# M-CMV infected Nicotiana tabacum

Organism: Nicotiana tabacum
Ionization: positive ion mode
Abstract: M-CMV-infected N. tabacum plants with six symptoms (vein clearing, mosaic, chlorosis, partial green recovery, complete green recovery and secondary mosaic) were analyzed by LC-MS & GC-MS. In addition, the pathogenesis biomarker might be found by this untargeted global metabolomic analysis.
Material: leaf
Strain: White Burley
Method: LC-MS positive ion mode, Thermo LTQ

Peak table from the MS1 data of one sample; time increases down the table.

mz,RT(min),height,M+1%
470.4,3.54,1.7e4,-
453.6,3.55,2.7e4,-
468.2,3.55,2.5e4,-
335.4,3.56,4.8e4,-
394.5,3.56,1.8e4,-
485.4,3.56,4.5e4,26
518.3,3.56,4.4e4,-
480.3,3.56,3.0e4,-
668.8,3.56,1.7e4,-
395.4,3.56,1.5e4,-
178.0,3.57,5.3e4,-
315.2,3.57,4.9e4,-
666.8,3.57,3.7e4,63
86.4,3.57,3.6e4,-
161.0,3.57,3.3e4,-
303.5,3.57,3.2e4,-
523.5,3.57,2.1e4,-
779.3,3.57,1.6e4,-
294.3,3.58,2.9e4,-
355.3,3.58,1.9e4,-
387.4,3.58,1.7e4,-
451.5,3.58,1.4e4,-
352.3,3.58,1.4e4,-
613.0,3.58,5.5e4,41
166.1,3.58,5.0e4,-
344.4,3.58,4.9e4,-
448.2,3.58,4.0e4,-
343.4,3.58,3.4e4,-
406.3,3.58,3.2e4,-
299.2,3.58,2.9e4,-
313.3,3.58,2.4e4,-
350.5,3.58,2.2e4,-
426.4,3.58,2.2e4,-
618.4,3.58,2.0e4,-
401.5,3.58,1.8e4,-
495.5,3.58,1.7e4,-
529.5,3.58,1.6e4,-
430.7,3.58,1.6e4,-
571.3,3.58,1.6e4,52
520.3,3.58,1.4e4,-
447.0,3.59,6.1e4,40
314.3,3.59,2.7e4,-
600.1,3.59,2.4e4,33
397.5,3.59,2.2e4,-
442.3,3.59,2.2e4,-
617.3,3.59,2.1e4,-
501.2,3.59,1.9e4,-
312.2,3.59,1.8e4,-
565.5,3.59,1.7e4,-
481.4,3.59,1.7e4,-
465.5,3.59,1.6e4,-
342.3,3.59,1.6e4,-
483.1,3.59,1.4e4,-
596.2,3.60,6.6e4,51
234.8,3.60,6.0e4,-
517.1,3.60,5.1e4,-
445.1,3.60,5.0e4,-
254.1,3.60,3.5e4,-
359.5,3.60,3.3e4,-
581.4,3.60,3.1e4,-
330.3,3.60,2.6e4,-
454.1,3.60,2.4e4,-
411.4,3.60,2.3e4,-
297.3,3.60,2.2e4,-
758.6,3.60,2.2e4,-
431.4,3.60,2.0e4,-
450.8,3.60,1.9e4,-
736.5,3.60,1.5e4,-
419.4,3.60,1.5e4,-
462.2,3.60,1.5e4,-
479.1,3.60,1.4e4,-
435.4,3.60,1.3e4,-
233.1,3.60,5.6e4,-
579.2,3.60,5.4e4,-
316.3,3.60,5.4e4,-
413.4,3.60,4.5e4,-
165.2,3.60,4.2e4,-
317.3,3.60,3.9e4,-
364.4,3.60,3.8e4,-
329.8,3.60,3.6e4,-
324.4,3.60,3.6e4,-
269.3,3.60,3.4e4,-
228.0,3.60,3.3e4,-
647.4,3.60,3.1e4,30
420.6,3.60,2.9e4,-
417.4,3.60,2.9e4,-
363.7,3.60,2.7e4,-
414.3,3.60,2.5e4,-
460.4,3.60,2.5e4,-
241.0,3.60,2.0e4,-
602.2,3.60,2.0e4,-
346.4,3.60,1.9e4,-
552.4,3.60,1.6e4,-
436.3,3.60,1.6e4,-
477.7,3.60,1.5e4,-
614.9,3.60,1.5e4,-
399.1,3.60,1.4e4,-
347.3,3.60,1.4e4,-
613.9,3.60,1.4e4,-
760.4,3.60,1.3e4,-
415.2,3.61,6.3e4,-
82.8,3.61,5.8e4,-
405.2,3.61,5.6e4,-
165.0,3.61,4.6e4,-
449.2,3.61,4.6e4,47
331.2,3.61,4.6e4,36
216.2,3.61,4.6e4,-
580.3,3.61,4.4e4,-
337.2,3.61,4.1e4,-
320.4,3.61,3.4e4,-
416.3,3.61,3.1e4,-
457.5,3.61,3.0e4,-
226.2,3.61,2.8e4,-
98.8,3.61,2.7e4,-
598.2,3.61,2.7e4,-
468.4,3.61,2.6e4,-
389.8,3.61,2.5e4,-
412.4,3.61,2.4e4,-
358.5,3.61,2.4e4,-
338.2,3.61,2.3e4,-
761.0,3.61,2.2e4,-
715.6,3.61,2.0e4,-
829.1,3.61,1.9e4,-
437.3,3.61,1.7e4,-
516.4,3.61,1.6e4,-
474.3,3.61,1.6e4,-
398.4,3.61,1.5e4,-
333.0,3.61,1.4e4,-
609.8,3.62,3.7e4,-
467.8,3.62,3.5e4,-
448.7,3.62,3.0e4,-
616.3,3.62,2.8e4,-
374.5,3.62,2.3e4,-
466.8,3.62,2.1e4,-
578.2,3.62,2.0e4,-
482.3,3.62,1.8e4,-
472.3,3.62,1.7e4,-
456.5,3.62,1.6e4,-
788.1,3.62,1.6e4,-
428.9,3.62,1.4e4,-
140.1,3.62,2.9e4,-
480.8,3.62,2.1e4,-
285.3,3.62,1.9e4,-
340.3,3.62,1.8e4,-
608.0,3.62,1.4e4,-
292.3,3.63,6.2e4,29
841.4,3.63,5.3e4,-
357.4,3.63,5.1e4,-
329.4,3.63,1.9e4,-
863.6,3.63,1.6e4,79
366.5,3.63,1.3e4,-
700.3,3.64,5.6e4,46
124.0,3.64,4.7e4,-
295.5,3.64,4.4e4,-
130.1,3.64,2.7e4,-
137.1,3.64,1.9e4,-
722.5,3.64,1.7e4,-
540.3,3.64,1.3e4,-
225.2,3.64,6.2e4,-
90.1,3.64,4.0e4,-
296.5,3.64,2.7e4,-
256.1,3.64,2.3e4,-
354.2,3.64,1.3e4,-
300.3,3.65,4.6e4,-
415.1,3.65,2.4e4,-
420.5,3.65,1.7e4,-
302.3,3.66,2.7e4,-
327.4,3.66,1.8e4,-
566.6,3.66,1.5e4,-
290.3,3.66,4.1e4,31
714.5,3.66,3.3e4,-
343.3,3.66,2.5e4,-
92.1,3.66,2.4e4,-
80.2,3.66,1.6e4,-
425.5,3.66,1.5e4,-
272.2,3.67,3.9e4,-
750.2,3.67,3.9e4,-
365.3,3.67,2.0e4,-
231.2,3.67,1.7e4,-
164.1,3.68,6.0e4,-
208.1,3.68,2.3e4,-
260.2,3.68,2.1e4,-
411.3,3.68,1.7e4,-
541.5,3.68,1.7e4,-
496.1,3.68,1.7e4,-
410.4,3.68,1.6e4,-
518.6,3.68,1.6e4,-
839.3,3.68,1.5e4,-
178.1,3.68,2.9e4,-
840.3,3.68,2.5e4,-
86.3,3.68,2.3e4,-
455.5,3.68,1.9e4,-
845.6,3.68,1.4e4,82
480.4,3.68,1.3e4,-
823.3,3.69,4.6e4,-
378.2,3.69,4.3e4,-
230.2,3.69,2.5e4,-
325.3,3.69,2.1e4,-
383.3,3.69,1.6e4,-
379.3,3.70,5.9e4,-
